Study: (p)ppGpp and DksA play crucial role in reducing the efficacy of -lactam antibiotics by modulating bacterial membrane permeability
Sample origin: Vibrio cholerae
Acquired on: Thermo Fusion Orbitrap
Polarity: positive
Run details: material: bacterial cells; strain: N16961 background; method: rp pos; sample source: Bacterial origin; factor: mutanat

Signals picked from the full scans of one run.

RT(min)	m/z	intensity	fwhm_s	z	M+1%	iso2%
5.39	129.0545	5.8e3	11	-	-	-
5.39	449.1218	5.2e3	50	-	-	-
5.39	220.1778	4.6e3	50	-	-	-
5.39	428.3818	4.6e3	39	-	-	-
5.39	95.0605	4.1e3	64	-	-	-
5.42	193.1435	2.8e4	299	-	-	-
5.42	400.1982	6.6e3	9	-	-	-
5.42	181.0839	5.7e3	14	-	-	-
5.45	148.9758	2.2e4	18	-	-	-
5.45	167.1067	1.4e4	74	-	-	-
5.48	585.3750	1.7e4	7	-	-	-
5.48	330.2024	6.0e3	12	-	-	-
5.48	86.0602	5.6e3	143	-	-	-
5.48	255.1956	4.2e3	20	-	-	-
5.51	191.1795	4.6e3	27	-	-	-
5.51	173.0788	4.1e3	94	-	-	-
5.51	185.0792	3.8e3	19	-	-	-
5.53	364.6173	2.5e4	7	-	-	-
5.53	239.1490	2.1e4	9	-	-	-
5.53	750.2093	1.1e4	9	-	-	-
5.53	568.0517	1.0e4	14	-	-	-
5.53	275.1102	8.7e3	7	-	-	-
5.53	256.1755	7.4e3	9	-	-	-
5.53	432.0262	6.4e3	30	-	-	-
5.53	93.0128	4.1e3	9	-	-	-
5.53	160.0969	4.0e3	32	-	-	-
5.53	255.2683	3.9e3	30	-	-	-
5.56	148.9758	2.2e4	12	-	-	-
5.56	357.0667	3.6e3	14	-	-	-
5.56	617.1986	3.4e3	44	-	-	-
5.60	474.2924	1.1e4	9	-	-	-
5.60	348.1595	5.7e3	138	-	-	-
5.60	222.1489	5.4e3	12	-	-	-
5.60	129.0534	5.3e3	39	-	-	-
5.60	203.1279	4.8e3	39	-	-	-
5.60	185.0057	4.5e3	32	-	-	-
5.60	251.2007	3.8e3	18	-	-	-
5.62	299.1264	6.6e3	232	-	-	-
5.62	159.1016	6.0e3	411	-	-	-
5.62	149.0809	5.1e3	21	-	-	-
5.62	253.2526	4.6e3	126	-	-	-
5.62	141.0547	4.2e3	14	-	-	-
5.65	231.0435	3.1e4	7	-	-	-
5.65	196.0039	2.3e4	11	-	-	-
5.65	376.1716	1.3e4	7	-	-	-
5.65	253.0254	1.1e4	7	-	-	-
5.65	203.0162	8.3e3	142	-	-	-
5.65	143.0703	7.6e3	117	-	-	-
5.65	153.0071	5.2e3	85	-	-	-
5.65	234.9462	3.6e3	14	-	-	-
5.68	362.1922	2.3e4	7	-	-	-
5.68	237.1852	6.0e3	85	-	-	-
5.68	173.0808	4.6e3	43	-	-	-
5.68	252.1887	3.9e3	32	-	-	-
5.68	418.0510	3.6e3	12	-	-	-
5.68	172.1413	3.2e3	20	-	-	-
5.71	162.9914	2.8e4	16	-	-	-
5.71	171.0629	1.7e4	23	-	-	-
5.71	269.2114	1.2e4	424	-	-	-
5.71	265.2527	6.2e3	126	-	-	-
5.71	256.0929	6.1e3	11	-	-	-
5.71	81.0172	4.0e3	28	-	-	-
5.71	105.0398	3.9e3	12	-	-	-
5.71	241.9540	3.7e3	23	-	-	-
5.71	225.1477	3.4e3	14	-	-	-
5.71	213.2213	3.1e3	7	-	-	-
5.74	792.0807	2.2e4	9	-	-	-
5.74	397.0459	1.6e4	9	-	-	-
5.74	185.0807	1.0e4	12	-	-	-
5.74	165.9255	4.9e3	13	-	-	-
5.74	145.0860	3.9e3	36	-	-	-
5.74	164.1363	3.8e3	20	-	-	-
5.74	242.2196	3.6e3	9	-	-	-
5.77	165.0910	1.9e4	85	-	-	-
5.77	161.0122	9.6e3	321	-	-	-
5.77	255.1721	9.3e3	131	-	-	-
5.77	343.1979	8.1e3	11	-	-	-
5.77	136.1050	7.5e3	48	-	-	-
5.77	229.2163	4.9e3	39	-	-	-
5.80	378.1695	1.0e4	7	-	-	-
5.80	115.0380	4.9e3	28	-	-	-
5.80	594.1587	4.6e3	37	-	-	-
5.80	179.1051	4.0e3	14	-	-	-
5.80	292.2201	3.9e3	14	-	-	-
5.80	257.2112	3.8e3	21	-	-	-
5.80	100.0839	3.4e3	21	-	-	-
5.83	314.2074	2.8e4	11	-	-	-
5.83	300.1918	1.2e4	7	-	-	-
5.83	810.1333	4.8e3	9	-	-	-
5.83	81.0530	3.8e3	14	-	-	-
5.83	285.2789	3.7e3	12	-	-	-
5.83	119.0704	3.6e3	29	-	-	-
5.83	329.0053	2.6e3	11	-	-	-
5.86	558.3135	2.3e4	7	-	-	-
5.86	556.3218	1.8e4	9	2	108	-
5.86	113.0598	1.5e4	347	-	-	-
5.86	548.3191	1.3e4	9	-	-	-
5.86	243.2319	4.8e3	27	-	-	-
5.86	189.1638	4.6e3	27	-	-	-
5.86	129.0659	4.2e3	20	-	-	-
5.86	217.0320	3.5e3	16	-	-	-
5.89	162.9914	2.9e4	11	-	-	-
5.89	185.0808	2.5e4	9	-	-	-
5.89	138.0550	7.3e3	27	-	-	-
5.89	171.1015	6.4e3	21	-	-	-
5.89	195.1227	5.5e3	34	-	-	-
5.89	112.0758	4.6e3	23	-	-	-
5.89	235.2462	4.3e3	32	-	-	-
5.89	168.0080	4.2e3	18	-	-	-
5.89	383.1679	4.1e3	12	-	-	-
5.89	141.0659	3.9e3	14	-	-	-
5.89	239.0890	3.7e3	27	-	-	-
5.89	217.1588	2.8e3	16	-	-	-
5.92	343.7079	2.4e4	7	-	-	-
5.92	130.1591	1.2e4	27	-	-	-
5.92	91.0391	8.7e3	165	-	-	-
5.92	229.1799	4.8e3	133	-	-	-
5.92	146.0812	4.4e3	34	-	-	-
5.92	243.1955	3.8e3	12	-	-	-
5.95	173.0288	5.3e3	181	-	-	-
5.95	227.2370	4.8e3	66	-	-	-
5.95	165.1638	4.4e3	23	-	-	-
5.95	158.1257	3.8e3	27	-	-	-
5.98	306.2429	5.8e3	39	-	-	-
6.01	344.1818	5.2e3	9	-	-	-
6.01	117.1023	5.0e3	73	-	-	-
6.01	235.1904	4.2e3	20	-	-	-
6.01	153.0523	3.7e3	23	-	-	-
6.04	313.2739	6.0e3	218	-	-	-
6.04	95.0605	3.2e3	16	-	-	-
6.04	165.9255	3.2e3	11	-	-	-
6.07	177.1638	9.7e3	275	-	-	-
6.07	299.0794	5.6e3	78	-	-	-
6.07	255.2683	4.3e3	18	-	-	-
6.07	215.2005	3.8e3	16	-	-	-
6.10	283.1752	2.9e4	7	-	-	-
6.10	261.1445	2.4e4	11	-	-	-
6.10	300.2016	2.1e4	7	-	-	-
6.10	243.1339	1.3e4	9	-	-	-
6.10	277.2650	1.3e4	83	-	-	-
6.10	223.1693	6.9e3	381	-	-	-
6.10	159.0652	6.0e3	114	-	-	-
6.10	185.0057	4.6e3	25	-	-	-
6.10	115.0867	2.6e3	14	-	-	-
6.13	368.1795	8.5e3	9	-	-	-
6.13	129.0544	5.9e3	30	-	-	-
6.13	225.1851	5.9e3	378	-	-	-
6.13	143.9969	4.6e3	23	-	-	-
6.13	171.0652	3.3e3	25	-	-	-
6.13	299.1984	3.3e3	14	-	-	-
6.13	352.2822	2.9e3	16	-	-	-
6.16	494.7953	6.8e3	12	-	-	-
6.16	298.0821	6.2e3	92	-	-	-
6.16	150.0059	5.0e3	41	-	-	-
6.16	86.1047	3.6e3	35	-	-	-
6.19	202.1802	9.1e3	12	-	-	-
6.19	239.0891	4.5e3	21	-	-	-
6.19	255.1955	4.1e3	16	-	-	-
6.19	431.0859	3.5e3	14	-	-	-
6.19	167.0227	2.9e3	21	-	-	-
6.22	138.0550	1.6e4	20	-	-	-
6.22	137.0593	4.9e3	46	-	-	-
6.22	150.0156	3.2e3	25	-	-	-
6.25	215.0890	1.0e4	7	-	-	-
6.25	256.2353	9.3e3	464	-	-	-
6.25	420.2288	8.2e3	9	3	71	-
6.25	241.2049	7.2e3	87	-	-	-
6.25	143.0816	4.8e3	34	-	-	-
6.25	251.2007	4.6e3	18	-	-	-
6.25	594.1584	4.3e3	58	-	-	-
6.25	194.1468	4.2e3	25	-	-	-
6.25	220.1777	4.1e3	25	-	-	-
6.25	308.8618	3.4e3	37	-	-	-
6.28	373.0380	1.3e4	11	-	-	-
6.28	189.0158	6.7e3	16	-	-	-
6.28	199.1329	6.7e3	19	-	-	-
6.28	332.2795	4.7e3	12	-	-	-
6.28	193.0287	3.9e3	34	-	-	-
6.28	152.9692	3.3e3	23	-	-	-
6.31	417.2345	1.8e4	5	-	-	-
6.31	271.1710	1.6e4	9	-	-	-
6.31	173.1173	9.2e3	190	-	-	-
6.31	151.0753	5.9e3	16	-	-	-
6.31	279.2724	4.8e3	89	-	-	-
6.31	146.0813	4.5e3	51	-	-	-
6.31	167.0679	4.5e3	18	-	-	-
6.31	131.0704	4.4e3	58	-	-	-
6.31	207.1591	4.0e3	12	-	-	-
6.31	320.2878	3.7e3	14	-	-	-
6.31	118.0945	3.4e3	11	-	-	-
6.31	107.0284	2.8e3	19	-	-	-
6.31	203.1431	2.7e3	14	-	-	-
6.34	245.1860	2.0e4	5	-	-	-
6.34	205.0859	1.3e4	335	-	-	-
6.34	172.1414	5.2e3	51	-	-	-
6.34	139.1393	5.1e3	60	-	-	-
6.34	187.0714	4.7e3	28	-	-	-
6.34	223.0946	4.5e3	51	-	-	-
6.34	280.0968	4.5e3	43	-	-	-
6.34	169.0472	4.3e3	19	-	-	-
6.34	608.6694	3.9e3	25	-	-	-
6.34	85.0286	3.3e3	14	-	-	-
6.34	265.2164	3.3e3	27	-	-	-
6.34	239.1491	3.2e3	12	-	-	-
6.36	167.1066	1.4e4	18	-	-	-
6.36	593.1578	9.4e3	53	-	-	-
6.36	429.2344	8.5e3	11	-	-	-
6.36	179.1431	6.7e3	438	-	-	-
6.36	335.8807	4.6e3	30	-	-	-
6.36	428.3817	4.5e3	32	-	-	-
6.36	203.1067	4.0e3	14	-	-	-
6.36	285.2789	3.7e3	21	-	-	-
6.39	181.0288	1.6e4	181	-	-	-
6.39	372.1059	1.1e4	48	-	-	-
6.39	115.0389	5.8e3	27	-	-	-
6.39	209.1149	4.4e3	16	-	-	-
6.39	82.9451	4.2e3	46	-	-	-
6.39	139.0503	3.8e3	27	-	-	-
6.42	195.0992	5.1e3	34	-	-	-
6.42	165.1387	5.0e3	92	-	-	-
6.42	203.0591	4.9e3	18	-	-	-
6.42	116.0166	4.9e3	68	-	-	-
6.42	241.1799	4.7e3	46	-	-	-
6.42	136.0757	4.2e3	68	-	-	-
6.45	428.5404	1.4e4	7	-	-	-
6.45	834.0915	1.1e4	9	-	-	-
6.45	439.5627	9.1e3	9	-	-	-
6.45	469.0991	8.4e3	177	-	-	-
6.45	282.2793	5.4e3	151	-	-	-
6.45	177.0071	5.2e3	21	-	-	-
6.45	195.1226	5.1e3	11	-	-	-
6.45	181.0020	4.7e3	66	-	-	-
6.45	257.1360	4.6e3	60	-	-	-
6.45	251.2371	4.3e3	30	-	-	-
6.45	128.1152	3.8e3	39	-	-	-
6.45	225.1098	3.7e3	7	-	-	-
6.45	224.0669	2.9e3	11	-	-	-
6.48	665.3177	3.0e4	12	-	-	-
6.48	519.1390	1.1e4	496	-	-	-
6.48	267.1957	4.5e3	18	-	-	-
6.48	235.2462	4.4e3	23	-	-	-
6.48	175.1482	4.1e3	19	-	-	-
6.48	110.1047	3.3e3	21	-	-	-
6.48	270.2509	3.3e3	11	-	-	-
6.51	151.0753	6.4e3	21	-	-	-
6.51	238.0790	6.0e3	236	-	-	-
6.51	143.0816	5.2e3	12	-	-	-
6.51	108.0809	4.4e3	35	-	-	-
6.51	115.0384	4.0e3	18	-	-	-
6.51	158.1257	3.5e3	18	-	-	-
6.54	217.1798	2.1e4	463	-	-	-
6.54	169.0859	9.4e3	30	-	-	-
6.54	161.9814	7.4e3	215	-	-	-
6.54	255.1955	4.3e3	39	-	-	-
6.54	223.0967	3.3e3	9	-	-	-
6.54	250.2013	3.1e3	30	-	-	-
6.57	477.1464	2.9e4	303	-	-	-
6.57	424.2208	2.0e4	7	-	-	-
6.57	227.1643	5.6e3	135	-	-	-
6.57	141.0659	4.6e3	32	-	-	-
6.57	129.0535	4.5e3	27	-	-	-
6.57	449.1216	4.4e3	21	-	-	-
6.57	95.0605	3.9e3	37	-	-	-
6.57	137.0595	3.7e3	18	-	-	-
6.57	392.2878	3.6e3	21	-	-	-
6.57	104.0707	3.3e3	11	-	-	-
6.60	360.2130	1.4e4	9	-	-	-
6.60	223.2057	1.3e4	466	-	-	-
6.60	114.0551	9.0e3	99	-	-	-
6.60	128.1071	4.9e3	34	-	-	-
6.60	213.2214	3.9e3	21	-	-	-
6.60	165.9255	3.7e3	16	-	-	-
6.60	141.0547	3.1e3	14	-	-	-
6.63	304.1655	1.2e4	7	-	-	-
6.63	334.1761	8.4e3	7	-	-	-
6.63	288.1919	5.7e3	21	-	-	-
6.66	112.1203	8.0e3	321	-	-	-
6.66	191.0679	6.7e3	14	-	-	-
6.66	155.0703	6.2e3	62	-	-	-
6.66	138.0549	5.3e3	19	-	-	-
6.66	284.9286	5.1e3	76	-	-	-
6.66	486.2558	4.7e3	11	-	-	-
6.66	191.1795	4.2e3	19	-	-	-
6.66	218.1834	3.3e3	12	-	-	-
6.66	177.9925	3.1e3	14	-	-	-
6.69	455.4073	8.0e3	135	-	-	-
6.69	421.3222	6.4e3	149	-	-	-
6.69	196.0029	5.3e3	43	-	-	-
6.72	306.2429	4.7e3	83	-	-	-
6.72	236.2090	4.4e3	53	-	-	-
6.72	161.0961	4.3e3	89	-	-	-
6.72	144.9482	2.8e3	7	-	-	-
6.75	621.8419	3.0e4	11	2	73	-
6.75	143.0703	1.2e4	50	-	-	-
6.75	183.0628	8.0e3	11	-	-	-
6.75	116.1071	6.8e3	149	-	-	-
6.75	119.0704	6.5e3	25	-	-	-
6.75	151.0753	6.4e3	18	-	-	-
6.75	195.1225	6.2e3	51	-	-	-
6.75	392.1838	5.6e3	19	-	-	-
6.75	281.2476	5.6e3	129	-	-	-
6.75	242.2196	4.8e3	44	-	-	-
6.75	165.0523	4.6e3	28	-	-	-
6.75	206.1985	3.3e3	16	-	-	-
6.78	461.2428	1.7e4	7	-	-	-
6.78	241.2049	6.3e3	53	-	-	-
6.78	115.0387	4.1e3	19	-	-	-
6.78	243.1956	3.9e3	23	-	-	-
6.81	392.2181	1.7e4	11	-	-	-
6.81	521.8167	1.7e4	9	-	-	-
6.81	745.8877	1.1e4	7	-	-	-
6.81	181.0406	8.8e3	7	-	-	-
6.81	159.9692	4.5e3	14	-	-	-
6.81	332.2797	4.2e3	43	-	-	-
6.81	308.8618	4.1e3	14	-	-	-
6.81	189.1638	3.3e3	9	-	-	-
6.81	171.1744	3.3e3	19	-	-	-
6.84	171.0993	2.2e4	14	-	-	-
6.84	565.3325	1.6e4	7	2	39	-
6.84	221.1900	1.3e4	445	-	-	-
6.84	125.0598	1.3e4	69	-	-	-
6.84	353.7161	9.7e3	7	-	-	-
6.84	205.1224	5.4e3	60	-	-	-
6.84	279.2725	4.5e3	32	-	-	-
6.84	207.1591	4.4e3	32	-	-	-
6.84	241.9540	4.1e3	9	-	-	-
6.84	112.0758	3.8e3	25	-	-	-
6.87	219.1128	2.8e4	7	-	-	-
6.87	102.0093	4.3e3	23	-	-	-
6.87	150.0059	4.2e3	19	-	-	-
6.90	346.1974	1.7e4	9	-	-	-
6.90	345.2134	4.9e3	11	-	-	-
6.90	252.1887	4.6e3	60	-	-	-
6.90	239.0891	4.4e3	21	-	-	-
6.90	105.0398	4.3e3	51	-	-	-
6.90	164.1363	3.7e3	23	-	-	-
6.93	328.2231	2.3e4	9	-	-	-
6.93	657.3936	1.8e4	5	-	-	-
6.93	259.2268	7.9e3	222	-	-	-
6.93	165.1387	4.4e3	37	-	-	-
6.96	359.2290	2.8e4	7	-	-	-
6.96	518.2775	2.0e4	5	-	-	-
6.96	167.0679	6.5e3	101	-	-	-
6.96	86.0602	6.4e3	73	-	-	-
6.96	117.1023	5.5e3	50	-	-	-
6.96	311.2558	5.1e3	89	-	-	-
6.96	195.0628	5.1e3	11	-	-	-
6.96	223.0967	4.4e3	19	-	-	-
6.99	135.0442	1.1e4	14	-	-	-
6.99	123.0034	7.8e3	184	-	-	-
6.99	216.1288	4.5e3	83	-	-	-
6.99	152.9693	4.0e3	25	-	-	-
6.99	320.2878	4.0e3	12	-	-	-
7.01	245.1860	3.0e4	9	-	-	-
7.01	347.1238	1.0e4	5	-	-	-
7.01	185.0808	9.5e3	53	-	-	-
7.01	205.0119	9.4e3	140	-	-	-
7.01	157.0261	6.3e3	9	-	-	-
7.01	341.2660	5.5e3	60	-	-	-
7.01	77.0599	5.0e3	18	-	-	-
7.01	253.2161	4.9e3	12	-	-	-
7.01	227.1643	4.9e3	44	-	-	-
7.01	172.1414	4.4e3	28	-	-	-
7.01	212.0530	3.6e3	21	-	-	-
7.01	305.2518	3.6e3	18	-	-	-
7.04	153.0535	6.1e3	21	-	-	-
7.04	129.0544	5.6e3	51	-	-	-
7.04	142.9492	4.0e3	37	-	-	-
7.04	139.1393	3.8e3	23	-	-	-
7.07	153.0911	1.2e4	354	-	-	-
7.07	119.0856	4.4e3	76	-	-	-
7.07	137.0767	3.7e3	41	-	-	-
7.07	237.1461	3.3e3	27	-	-	-
7.07	143.0816	3.0e3	18	-	-	-
7.10	162.9914	2.6e4	7	-	-	-
7.10	169.1223	1.3e4	422	-	-	-
7.10	387.0964	5.3e3	30	-	-	-
7.10	153.0067	4.4e3	18	-	-	-
7.10	125.1326	3.7e3	9	-	-	-
7.13	209.1148	2.2e4	12	-	-	-
7.13	151.1482	5.4e3	53	-	-	-
7.13	243.2319	5.1e3	90	-	-	-
7.13	141.0659	4.8e3	25	-	-	-
7.13	166.0863	4.5e3	44	-	-	-
7.13	197.1173	4.3e3	16	-	-	-
7.13	103.0061	4.2e3	21	-	-	-
7.13	217.8672	3.8e3	30	-	-	-
7.13	175.1108	3.6e3	46	-	-	-
7.13	159.1129	3.3e3	16	-	-	-
7.13	203.0527	3.0e3	14	-	-	-
7.16	501.2528	1.8e4	9	3	85	-
7.16	205.0858	1.2e4	14	-	-	-
7.16	271.1152	8.7e3	5	-	-	-
7.16	239.0762	5.2e3	35	-	-	-
7.16	194.1468	3.7e3	9	-	-	-
7.16	193.1223	3.1e3	18	-	-	-
7.19	127.0755	2.2e4	71	-	-	-
7.19	241.2162	2.1e4	525	-	-	-
7.19	372.2184	1.1e4	7	-	-	-
7.19	237.1823	8.3e3	76	-	-	-
